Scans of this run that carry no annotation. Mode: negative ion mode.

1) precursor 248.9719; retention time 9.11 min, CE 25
248.971 = 1000 / 99.023 = 16 / 155.928 = 14 / 173.189 = 13

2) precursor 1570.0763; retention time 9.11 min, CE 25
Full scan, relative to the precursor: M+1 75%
327.231 = 1000 / 762.501 = 461 / 255.231 = 416 / 283.242 = 296 / 281.246 = 182 / 301.532 = 168 / 788.521 = 146 / 452.273 = 124 / 301.569 = 79 / 87.642 = 61

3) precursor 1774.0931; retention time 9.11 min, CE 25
886.548 = 1000 / 885.544 = 988 / 241.010 = 364 / 283.262 = 298 / 303.231 = 292 / 419.255 = 153 / 581.307 = 108 / 304.233 = 86 / 222.999 = 73 / 152.994 = 72

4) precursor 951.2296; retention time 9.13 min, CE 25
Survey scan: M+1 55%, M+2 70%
165.039 = 1000 / 91.020 = 790 / 223.026 = 733 / 239.057 = 234 / 149.007 = 192 / 297.046 = 131 / 92.999 = 105 / 144.889 = 61 / 482.126 = 58 / 506.942 = 57

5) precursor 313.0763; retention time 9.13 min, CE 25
91.020 = 1000 / 75.007 = 434 / 255.232 = 213 / 295.224 = 107 / 92.999 = 75 / 281.855 = 70 / 89.102 = 62 / 77.072 = 59 / 132.858 = 57

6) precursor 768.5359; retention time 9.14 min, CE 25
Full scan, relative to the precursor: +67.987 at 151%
768.534 = 1000 / 304.235 = 628 / 303.231 = 535 / 255.231 = 378 / 256.235 = 356 / 305.238 = 278 / 279.231 = 114 / 280.234 = 81 / 113.022 = 78 / 481.309 = 72

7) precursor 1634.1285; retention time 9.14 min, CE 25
303.231 = 1000 / 766.533 = 553 / 792.550 = 498 / 255.231 = 230 / 281.246 = 217 / 301.531 = 96 / 168.041 = 78 / 480.305 = 74 / 259.240 = 62 / 98.265 = 60

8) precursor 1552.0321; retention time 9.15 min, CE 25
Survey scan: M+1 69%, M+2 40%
327.230 = 1000 / 281.247 = 537 / 283.241 = 517 / 762.504 = 428 / 788.524 = 413 / 255.231 = 397 / 301.543 = 350 / 691.487 = 92 / 182.288 = 91 / 447.300 = 91

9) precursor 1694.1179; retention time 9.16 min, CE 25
885.545 = 1000 / 303.231 = 205 / 283.262 = 200 / 241.010 = 195 / 419.254 = 118 / 886.539 = 91 / 581.306 = 89 / 152.994 = 51 / 78.957 = 45 / 222.999 = 42

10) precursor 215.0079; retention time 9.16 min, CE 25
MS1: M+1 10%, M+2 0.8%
215.008 = 1000 / 215.057 = 10 / 215.047 = 6 / 215.127 = 5

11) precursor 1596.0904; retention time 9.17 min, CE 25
327.231 = 1000 / 788.519 = 816 / 281.247 = 694 / 283.241 = 365 / 478.291 = 158 / 229.194 = 54 / 140.010 = 53 / 789.522 = 42 / 196.036 = 41

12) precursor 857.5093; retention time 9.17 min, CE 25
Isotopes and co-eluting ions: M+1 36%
327.231 = 1000 / 789.523 = 962 / 281.247 = 917 / 328.234 = 674 / 282.250 = 461 / 283.239 = 324 / 284.244 = 206 / 788.514 = 147 / 305.238 = 146 / 304.233 = 143

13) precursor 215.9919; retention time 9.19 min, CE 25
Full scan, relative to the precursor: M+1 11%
215.992 = 1000 / 144.007 = 23

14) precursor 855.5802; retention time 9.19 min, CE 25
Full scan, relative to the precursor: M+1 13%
304.234 = 1000 / 303.231 = 716 / 795.560 = 697 / 305.238 = 608 / 282.250 = 411 / 281.247 = 323 / 96.958 = 181 / 283.253 = 177 / 794.558 = 156 / 306.240 = 126

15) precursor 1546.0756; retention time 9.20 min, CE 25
327.231 = 1000 / 788.519 = 843 / 281.247 = 729 / 283.241 = 409 / 478.291 = 167 / 789.522 = 71 / 140.010 = 56 / 328.235 = 50 / 196.036 = 46 / 229.195 = 43

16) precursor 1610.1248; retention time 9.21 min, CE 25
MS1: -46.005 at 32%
279.231 = 1000 / 303.231 = 764 / 742.532 = 678 / 255.231 = 562 / 792.548 = 416 / 281.248 = 348 / 327.230 = 239 / 301.524 = 210 / 791.541 = 158 / 78.665 = 133

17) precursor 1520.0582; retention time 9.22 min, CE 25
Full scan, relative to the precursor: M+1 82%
327.231 = 1000 / 255.231 = 888 / 762.499 = 834 / 226.922 = 586 / 301.550 = 384 / 283.241 = 361 / 382.329 = 208 / 101.050 = 201 / 502.854 = 195 / 101.019 = 189

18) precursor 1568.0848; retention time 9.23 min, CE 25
283.262 = 1000 / 723.493 = 878 / 419.254 = 802 / 810.524 = 584 / 152.994 = 424 / 303.231 = 297 / 437.264 = 292 / 78.957 = 222 / 439.222 = 117 / 724.495 = 43

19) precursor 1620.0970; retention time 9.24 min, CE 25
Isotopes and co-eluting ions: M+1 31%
861.545 = 1000 / 279.231 = 172 / 283.262 = 170 / 241.010 = 151 / 419.254 = 107 / 862.549 = 81 / 581.306 = 69 / 152.994 = 44

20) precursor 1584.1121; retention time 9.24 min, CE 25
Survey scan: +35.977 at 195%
279.231 = 1000 / 303.231 = 905 / 766.535 = 775 / 742.537 = 697 / 255.231 = 621 / 480.304 = 147 / 301.532 = 113 / 767.533 = 68 / 259.240 = 44

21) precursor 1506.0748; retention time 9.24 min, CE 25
747.514 = 1000 / 281.247 = 963 / 255.231 = 341 / 152.993 = 90 / 748.516 = 79 / 301.553 = 55 / 83.057 = 42

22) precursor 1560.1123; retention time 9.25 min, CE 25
279.231 = 1000 / 742.535 = 803 / 255.231 = 311 / 480.307 = 53 / 802.557 = 44

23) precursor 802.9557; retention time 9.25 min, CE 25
279.231 = 1000 / 742.535 = 442 / 255.231 = 313 / 480.307 = 61

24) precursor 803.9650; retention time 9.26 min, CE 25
279.231 = 1000 / 743.538 = 722 / 280.234 = 678 / 255.231 = 355 / 256.234 = 203 / 481.309 = 51 / 480.306 = 43

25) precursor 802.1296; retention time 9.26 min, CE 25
279.233 = 1000 / 545.461 = 905 / 144.885 = 823 / 275.283 = 791 / 262.861 = 767 / 136.141 = 720

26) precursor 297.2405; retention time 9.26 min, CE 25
297.241 = 1000 / 201.867 = 18

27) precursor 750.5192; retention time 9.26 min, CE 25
750.520 = 1000 / 282.249 = 600 / 281.247 = 479 / 283.253 = 446 / 690.560 = 275 / 301.215 = 218 / 257.235 = 198 / 255.230 = 172 / 256.234 = 172 / 284.257 = 144

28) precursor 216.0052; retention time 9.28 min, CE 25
144.007 = 1000

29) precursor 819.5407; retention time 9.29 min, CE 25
279.233 = 1000 / 303.231 = 950 / 281.247 = 880 / 280.236 = 785 / 114.931 = 585 / 769.565 = 561 / 336.179 = 548 / 135.175 = 511 / 251.055 = 493 / 147.017 = 455

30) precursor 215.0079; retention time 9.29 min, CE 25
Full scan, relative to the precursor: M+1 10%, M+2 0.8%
215.008 = 1000 / 215.057 = 10 / 215.047 = 6

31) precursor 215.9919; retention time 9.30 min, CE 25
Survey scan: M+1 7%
215.992 = 1000 / 144.007 = 22

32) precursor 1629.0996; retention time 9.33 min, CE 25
112.984 = 1000 / 279.231 = 169 / 742.533 = 150 / 301.555 = 102 / 301.519 = 91 / 399.383 = 60 / 892.975 = 57 / 1249.363 = 55 / 84.268 = 54 / 79.718 = 51

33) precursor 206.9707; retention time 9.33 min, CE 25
162.981 = 1000 / 206.971 = 447 / 118.991 = 156 / 121.028 = 65

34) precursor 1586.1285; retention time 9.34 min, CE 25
279.231 = 1000 / 768.550 = 402 / 742.535 = 393 / 281.247 = 244 / 255.231 = 178

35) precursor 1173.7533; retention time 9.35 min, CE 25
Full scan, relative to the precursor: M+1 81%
1173.752 = 1000 / 257.152 = 174 / 715.100 = 56 / 460.778 = 53

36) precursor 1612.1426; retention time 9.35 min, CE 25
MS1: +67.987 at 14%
279.231 = 1000 / 768.551 = 802 / 281.247 = 454 / 303.230 = 168 / 227.279 = 78 / 255.231 = 77 / 769.551 = 74 / 793.550 = 64 / 506.323 = 57 / 280.234 = 54

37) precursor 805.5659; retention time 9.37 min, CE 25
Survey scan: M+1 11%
279.230 = 1000 / 280.235 = 994 / 745.545 = 654 / 281.237 = 610 / 256.234 = 327 / 255.230 = 286 / 744.542 = 192 / 257.237 = 153 / 282.241 = 125 / 613.338 = 51

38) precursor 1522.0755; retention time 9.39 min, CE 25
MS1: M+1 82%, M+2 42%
303.231 = 1000 / 738.504 = 562 / 255.231 = 413 / 452.274 = 104 / 259.241 = 68 / 301.536 = 59 / 739.508 = 50

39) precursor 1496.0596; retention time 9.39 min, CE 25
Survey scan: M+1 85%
303.231 = 1000 / 738.504 = 651 / 255.231 = 489 / 452.276 = 110 / 140.011 = 59 / 259.240 = 57 / 1270.119 = 42

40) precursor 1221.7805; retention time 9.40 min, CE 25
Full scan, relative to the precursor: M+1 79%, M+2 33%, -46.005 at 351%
98.268 = 1000 / 153.694 = 728 / 233.875 = 706 / 88.285 = 623 / 226.891 = 619 / 107.889 = 618 / 142.273 = 606 / 98.459 = 591

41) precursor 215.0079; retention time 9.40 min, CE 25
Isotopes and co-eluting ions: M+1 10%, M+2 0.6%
215.008 = 1000 / 214.959 = 8 / 215.127 = 5

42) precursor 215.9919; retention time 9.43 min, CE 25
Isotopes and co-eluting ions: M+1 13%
215.992 = 1000 / 144.007 = 20

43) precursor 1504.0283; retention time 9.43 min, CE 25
303.231 = 1000 / 255.231 = 331 / 738.505 = 273 / 764.520 = 236 / 281.247 = 162 / 329.246 = 107 / 452.276 = 65 / 259.241 = 53 / 478.292 = 42

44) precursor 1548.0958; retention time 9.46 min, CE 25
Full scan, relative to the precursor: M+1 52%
303.231 = 1000 / 764.516 = 271 / 281.247 = 239 / 304.234 = 199 / 255.231 = 192 / 738.500 = 189 / 739.502 = 121 / 301.550 = 76 / 765.518 = 69 / 259.241 = 57

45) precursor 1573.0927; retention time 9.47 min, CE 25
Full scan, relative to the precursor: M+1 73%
303.231 = 1000 / 764.519 = 456 / 281.247 = 371 / 478.290 = 77 / 259.241 = 56 / 304.235 = 45 / 765.526 = 41

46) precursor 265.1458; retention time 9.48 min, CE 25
265.146 = 1000 / 96.959 = 52

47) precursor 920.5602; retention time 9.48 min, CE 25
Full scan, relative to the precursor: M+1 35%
112.984 = 1000 / 301.533 = 83 / 623.525 = 62

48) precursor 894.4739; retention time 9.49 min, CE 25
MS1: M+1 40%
894.478 = 1000 / 562.242 = 375 / 303.231 = 285 / 433.188 = 236 / 298.000 = 167 / 584.229 = 161 / 281.247 = 127 / 126.903 = 115 / 441.016 = 90 / 144.883 = 81

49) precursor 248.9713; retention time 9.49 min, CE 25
248.971 = 1000 / 92.988 = 9

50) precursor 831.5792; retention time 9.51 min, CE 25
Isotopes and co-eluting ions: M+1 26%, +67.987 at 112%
306.250 = 1000 / 771.560 = 765 / 305.246 = 694 / 307.253 = 593 / 256.234 = 333 / 255.231 = 276 / 257.237 = 176 / 308.256 = 174 / 770.556 = 157 / 280.234 = 81

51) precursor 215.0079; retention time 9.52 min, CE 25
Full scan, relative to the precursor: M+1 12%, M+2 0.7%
215.008 = 1000 / 214.958 = 9

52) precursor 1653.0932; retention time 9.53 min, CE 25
887.561 = 1000 / 283.262 = 212 / 241.011 = 191 / 305.247 = 188 / 419.253 = 88 / 581.303 = 80 / 888.563 = 74 / 152.994 = 54 / 223.000 = 47

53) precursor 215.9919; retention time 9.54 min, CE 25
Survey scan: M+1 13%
215.992 = 1000 / 144.007 = 22 / 172.002 = 5

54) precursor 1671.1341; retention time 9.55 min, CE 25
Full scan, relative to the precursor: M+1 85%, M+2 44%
887.560 = 1000 / 241.010 = 229 / 305.248 = 186 / 283.262 = 169 / 301.539 = 165 / 419.255 = 119 / 581.305 = 108 / 886.550 = 106 / 885.576 = 82 / 78.958 = 53

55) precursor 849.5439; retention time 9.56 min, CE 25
849.543 = 1000 / 297.278 = 494 / 152.994 = 415 / 762.510 = 330 / 433.269 = 317 / 241.010 = 306 / 298.282 = 297 / 327.228 = 251 / 303.228 = 175 / 110.929 = 142

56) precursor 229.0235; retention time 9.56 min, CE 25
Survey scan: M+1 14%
229.024 = 1000 / 211.132 = 12

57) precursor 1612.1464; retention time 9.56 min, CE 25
305.246 = 1000 / 768.550 = 740 / 255.231 = 323 / 480.306 = 69 / 769.555 = 56

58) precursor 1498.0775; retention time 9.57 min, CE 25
279.231 = 1000 / 714.504 = 420 / 255.231 = 327 / 715.508 = 52 / 452.275 = 49 / 280.234 = 48

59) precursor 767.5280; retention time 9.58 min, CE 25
304.234 = 1000 / 303.231 = 667 / 305.237 = 579 / 767.529 = 502 / 282.249 = 367 / 281.246 = 293 / 306.240 = 201 / 283.255 = 193 / 140.010 = 85 / 480.301 = 84

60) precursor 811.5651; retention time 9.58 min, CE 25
303.231 = 1000 / 283.263 = 993 / 724.497 = 872 / 304.234 = 723 / 152.994 = 716 / 419.254 = 626 / 284.266 = 615 / 420.258 = 554 / 751.544 = 482 / 78.957 = 328

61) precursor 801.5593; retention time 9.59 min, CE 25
309.278 = 1000 / 281.247 = 960 / 801.563 = 485 / 226.906 = 114 / 309.238 = 62 / 294.001 = 47 / 684.114 = 45 / 587.789 = 42 / 279.232 = 40

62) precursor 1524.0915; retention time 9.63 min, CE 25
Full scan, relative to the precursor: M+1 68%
279.231 = 1000 / 714.504 = 314 / 255.231 = 291 / 303.230 = 104 / 281.246 = 83 / 280.234 = 76 / 715.502 = 70 / 740.518 = 67 / 452.274 = 51

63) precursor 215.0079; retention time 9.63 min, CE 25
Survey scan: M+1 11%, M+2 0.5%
215.008 = 1000 / 214.959 = 9 / 215.127 = 6

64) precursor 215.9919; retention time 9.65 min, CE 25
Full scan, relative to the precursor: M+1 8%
215.992 = 1000 / 144.007 = 22

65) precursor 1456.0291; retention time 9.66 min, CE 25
279.231 = 1000 / 740.518 = 211 / 714.504 = 194 / 255.231 = 182 / 281.246 = 176 / 478.292 = 48 / 306.082 = 42

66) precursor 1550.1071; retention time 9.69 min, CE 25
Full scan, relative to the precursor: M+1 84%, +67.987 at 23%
279.231 = 1000 / 281.246 = 390 / 740.518 = 328 / 303.231 = 275 / 280.236 = 126 / 301.553 = 119 / 741.524 = 83 / 282.251 = 61 / 304.235 = 56 / 765.517 = 52

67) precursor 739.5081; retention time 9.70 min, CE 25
303.231 = 1000 / 304.234 = 913 / 255.231 = 486 / 739.507 = 388 / 256.234 = 326 / 453.278 = 104 / 452.277 = 93 / 140.010 = 82 / 259.242 = 57 / 260.244 = 51

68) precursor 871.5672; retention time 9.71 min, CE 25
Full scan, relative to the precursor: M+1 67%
112.984 = 1000 / 303.231 = 980 / 405.275 = 739 / 563.246 = 543 / 279.231 = 502 / 241.009 = 446 / 298.001 = 403 / 562.235 = 299 / 567.329 = 267 / 281.246 = 267

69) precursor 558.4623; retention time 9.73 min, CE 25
558.458 = 1000 / 301.523 = 108 / 301.562 = 85 / 110.930 = 58 / 496.456 = 57 / 484.611 = 56 / 87.651 = 54 / 138.358 = 49 / 80.749 = 46

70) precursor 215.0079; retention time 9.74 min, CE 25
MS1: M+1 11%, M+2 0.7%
215.008 = 1000 / 214.958 = 7 / 215.056 = 6 / 215.127 = 6

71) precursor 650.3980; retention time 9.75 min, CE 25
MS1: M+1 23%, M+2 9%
126.903 = 1000 / 495.140 = 65 / 496.108 = 54 / 559.189 = 54 / 266.316 = 54 / 241.063 = 53

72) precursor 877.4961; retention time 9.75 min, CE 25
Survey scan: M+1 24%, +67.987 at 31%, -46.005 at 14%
279.231 = 1000 / 741.526 = 657 / 280.234 = 481 / 281.247 = 440 / 740.518 = 180 / 282.251 = 160 / 327.232 = 104 / 241.010 = 86 / 108.986 = 72 / 826.022 = 71

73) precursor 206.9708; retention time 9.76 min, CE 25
162.981 = 1000 / 206.971 = 415 / 118.991 = 160

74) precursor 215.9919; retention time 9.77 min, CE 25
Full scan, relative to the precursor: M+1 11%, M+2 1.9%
215.992 = 1000 / 144.007 = 20

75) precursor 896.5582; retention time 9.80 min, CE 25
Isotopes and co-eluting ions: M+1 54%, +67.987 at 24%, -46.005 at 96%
112.984 = 1000

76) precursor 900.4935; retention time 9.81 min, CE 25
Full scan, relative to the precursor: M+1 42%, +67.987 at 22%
764.518 = 1000 / 301.216 = 589 / 329.246 = 528 / 283.262 = 260 / 255.231 = 191 / 832.505 = 153 / 112.984 = 145 / 303.231 = 144 / 285.257 = 118 / 452.274 = 83

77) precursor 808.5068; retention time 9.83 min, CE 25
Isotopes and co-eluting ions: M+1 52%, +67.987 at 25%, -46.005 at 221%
279.231 = 1000 / 740.518 = 663 / 305.247 = 517 / 281.247 = 347 / 255.231 = 194 / 269.246 = 57 / 280.233 = 51 / 478.291 = 48 / 756.550 = 47 / 808.510 = 44

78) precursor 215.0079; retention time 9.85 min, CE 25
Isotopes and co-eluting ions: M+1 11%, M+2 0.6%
215.008 = 1000 / 215.057 = 7 / 214.959 = 7 / 215.127 = 7 / 214.969 = 5 / 215.047 = 5

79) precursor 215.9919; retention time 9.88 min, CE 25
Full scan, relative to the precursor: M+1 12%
215.991 = 1000 / 144.007 = 18

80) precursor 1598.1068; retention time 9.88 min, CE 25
329.246 = 1000 / 255.232 = 616 / 764.514 = 602 / 301.215 = 212 / 301.537 = 183 / 327.231 = 182 / 452.273 = 150 / 762.499 = 141 / 285.257 = 140 / 303.230 = 134

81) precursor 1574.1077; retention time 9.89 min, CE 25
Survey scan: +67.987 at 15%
305.246 = 1000 / 740.519 = 498 / 255.231 = 394 / 279.231 = 129 / 452.276 = 72 / 281.246 = 51 / 306.251 = 41

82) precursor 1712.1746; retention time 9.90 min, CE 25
818.566 = 1000 / 327.230 = 862 / 283.268 = 417 / 283.235 = 124 / 508.338 = 102 / 301.528 = 42

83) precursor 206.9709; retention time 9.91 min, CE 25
162.981 = 1000 / 206.971 = 447 / 118.991 = 127 / 121.028 = 41

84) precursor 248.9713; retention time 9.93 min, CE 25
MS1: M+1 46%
248.971 = 1000 / 144.884 = 13 / 168.028 = 11

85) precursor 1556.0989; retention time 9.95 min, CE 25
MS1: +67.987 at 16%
303.231 = 1000 / 722.509 = 456 / 436.281 = 155 / 259.241 = 66 / 418.272 = 52 / 723.511 = 43

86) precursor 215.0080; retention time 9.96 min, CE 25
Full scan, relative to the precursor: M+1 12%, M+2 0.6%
215.008 = 1000 / 215.057 = 9

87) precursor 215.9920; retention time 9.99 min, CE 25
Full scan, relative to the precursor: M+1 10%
215.992 = 1000 / 144.007 = 20

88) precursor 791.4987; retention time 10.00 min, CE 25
303.231 = 1000 / 329.246 = 929 / 304.234 = 795 / 281.247 = 654 / 723.512 = 648 / 330.249 = 563 / 282.250 = 312 / 285.257 = 251 / 327.230 = 191 / 283.267 = 161

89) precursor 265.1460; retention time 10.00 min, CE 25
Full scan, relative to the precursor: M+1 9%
265.146 = 1000 / 96.958 = 61

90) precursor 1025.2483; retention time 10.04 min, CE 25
165.039 = 1000 / 223.026 = 575 / 91.020 = 429 / 149.008 = 264 / 239.058 = 210 / 146.937 = 81 / 297.045 = 71 / 92.999 = 56 / 190.927 = 50

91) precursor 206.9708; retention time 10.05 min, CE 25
162.981 = 1000 / 206.971 = 480 / 118.991 = 152

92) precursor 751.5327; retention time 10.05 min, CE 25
303.231 = 1000 / 751.529 = 436 / 283.263 = 429 / 304.235 = 425 / 305.237 = 333 / 259.240 = 112 / 463.299 = 101 / 465.297 = 100 / 306.238 = 83 / 303.193 = 75

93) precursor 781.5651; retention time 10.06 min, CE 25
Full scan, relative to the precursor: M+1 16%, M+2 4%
256.234 = 1000 / 255.231 = 871 / 721.544 = 700 / 257.237 = 528 / 258.240 = 158 / 720.542 = 100 / 719.534 = 67 / 482.312 = 52

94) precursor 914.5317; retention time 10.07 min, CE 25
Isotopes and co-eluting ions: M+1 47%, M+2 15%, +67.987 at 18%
112.984 = 1000 / 180.971 = 93

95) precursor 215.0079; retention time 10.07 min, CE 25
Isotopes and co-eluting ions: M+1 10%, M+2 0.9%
215.008 = 1000 / 215.057 = 10 / 215.127 = 7 / 215.047 = 6

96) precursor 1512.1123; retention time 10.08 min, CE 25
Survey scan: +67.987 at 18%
255.231 = 1000 / 718.535 = 680 / 716.571 = 144 / 715.574 = 101 / 717.578 = 99 / 778.559 = 56 / 301.542 = 42 / 480.308 = 41

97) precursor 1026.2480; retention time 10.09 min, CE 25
165.039 = 1000 / 223.026 = 520 / 91.020 = 448 / 149.008 = 265 / 239.060 = 157 / 166.039 = 140 / 888.642 = 126 / 592.201 = 123 / 224.030 = 118 / 371.734 = 101

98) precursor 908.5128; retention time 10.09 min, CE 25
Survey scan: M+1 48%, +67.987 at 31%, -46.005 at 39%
174.954 = 1000 / 146.959 = 363 / 118.965 = 58 / 281.245 = 47 / 148.808 = 44

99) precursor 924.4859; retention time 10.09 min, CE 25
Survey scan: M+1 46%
146.937 = 1000 / 190.927 = 483 / 102.947 = 392 / 96.958 = 200 / 112.984 = 93 / 274.170 = 73 / 145.941 = 73 / 552.511 = 72 / 186.962 = 62

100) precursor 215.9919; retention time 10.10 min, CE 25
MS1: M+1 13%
215.992 = 1000 / 144.007 = 21

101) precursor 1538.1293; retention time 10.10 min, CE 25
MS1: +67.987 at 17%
255.231 = 1000 / 281.247 = 626 / 744.551 = 497 / 718.535 = 461 / 480.306 = 70 / 745.555 = 46 / 719.540 = 43

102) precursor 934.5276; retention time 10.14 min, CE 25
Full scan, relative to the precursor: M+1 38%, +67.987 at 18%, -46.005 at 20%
174.954 = 1000 / 146.959 = 303 / 888.628 = 56 / 118.964 = 55 / 515.161 = 46

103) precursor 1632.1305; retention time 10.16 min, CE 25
112.984 = 1000 / 281.246 = 166 / 744.552 = 116 / 255.230 = 50

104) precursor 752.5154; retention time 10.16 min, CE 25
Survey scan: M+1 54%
303.231 = 1000 / 269.247 = 351 / 330.251 = 164 / 304.234 = 120 / 331.251 = 88 / 329.247 = 79 / 259.242 = 66 / 466.293 = 65 / 283.261 = 44

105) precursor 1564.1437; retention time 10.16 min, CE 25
281.247 = 1000 / 744.550 = 762 / 255.231 = 340 / 480.306 = 55 / 804.570 = 43

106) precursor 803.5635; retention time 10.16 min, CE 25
279.231 = 1000 / 743.537 = 729 / 280.234 = 653 / 255.231 = 324 / 256.235 = 158 / 481.310 = 100 / 321.266 = 82 / 102.049 = 77 / 311.797 = 75 / 110.939 = 71

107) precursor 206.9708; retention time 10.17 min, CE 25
162.981 = 1000 / 206.971 = 412 / 118.991 = 145

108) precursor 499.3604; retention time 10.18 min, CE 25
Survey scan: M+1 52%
125.095 = 1000 / 255.231 = 946 / 499.364 = 506 / 261.132 = 505 / 187.096 = 493 / 243.122 = 411 / 470.350 = 101 / 97.064 = 98 / 168.040 = 92 / 342.868 = 85

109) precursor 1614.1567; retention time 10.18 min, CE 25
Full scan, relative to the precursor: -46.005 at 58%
281.247 = 1000 / 303.231 = 923 / 794.566 = 786 / 744.550 = 626 / 283.262 = 328 / 255.231 = 327 / 301.543 = 83 / 508.338 = 77 / 168.042 = 65 / 259.241 = 50

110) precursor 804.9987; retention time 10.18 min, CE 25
281.247 = 1000 / 744.551 = 477 / 255.231 = 315 / 480.307 = 58

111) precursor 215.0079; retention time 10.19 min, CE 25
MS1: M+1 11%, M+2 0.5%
215.008 = 1000 / 214.959 = 8 / 215.127 = 5

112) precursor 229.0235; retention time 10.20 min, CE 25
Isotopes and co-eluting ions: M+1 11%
229.024 = 1000 / 211.132 = 11

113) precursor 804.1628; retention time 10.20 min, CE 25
281.247 = 1000 / 255.231 = 353 / 226.873 = 301 / 226.898 = 232 / 561.825 = 150 / 110.929 = 141 / 250.982 = 125 / 75.957 = 119

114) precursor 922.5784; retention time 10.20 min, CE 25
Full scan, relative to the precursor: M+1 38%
112.984 = 1000

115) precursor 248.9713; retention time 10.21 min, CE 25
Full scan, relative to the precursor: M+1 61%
248.971 = 1000 / 110.929 = 15

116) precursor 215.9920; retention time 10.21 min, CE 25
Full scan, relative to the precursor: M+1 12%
215.991 = 1000 / 144.007 = 21

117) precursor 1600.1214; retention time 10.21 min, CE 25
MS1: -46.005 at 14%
327.231 = 1000 / 790.534 = 793 / 283.267 = 550 / 480.307 = 189 / 283.234 = 105 / 229.194 = 77 / 140.010 = 55 / 301.526 = 50 / 327.275 = 43

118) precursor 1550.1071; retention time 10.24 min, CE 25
327.231 = 1000 / 790.535 = 859 / 283.268 = 573 / 480.306 = 174 / 283.235 = 159 / 791.537 = 90 / 140.010 = 55 / 229.194 = 54 / 328.234 = 47 / 196.036 = 46

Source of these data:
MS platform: Thermo Q Exactive Plus Orbitrap
Run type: pooled QC
Method: negative mode, reversed phase C18
Sample: material: Liver; chromatography: Reversed phase; ACQUITY UPLC CSH C18 (100 x 2.1mm,1.7um)
Study: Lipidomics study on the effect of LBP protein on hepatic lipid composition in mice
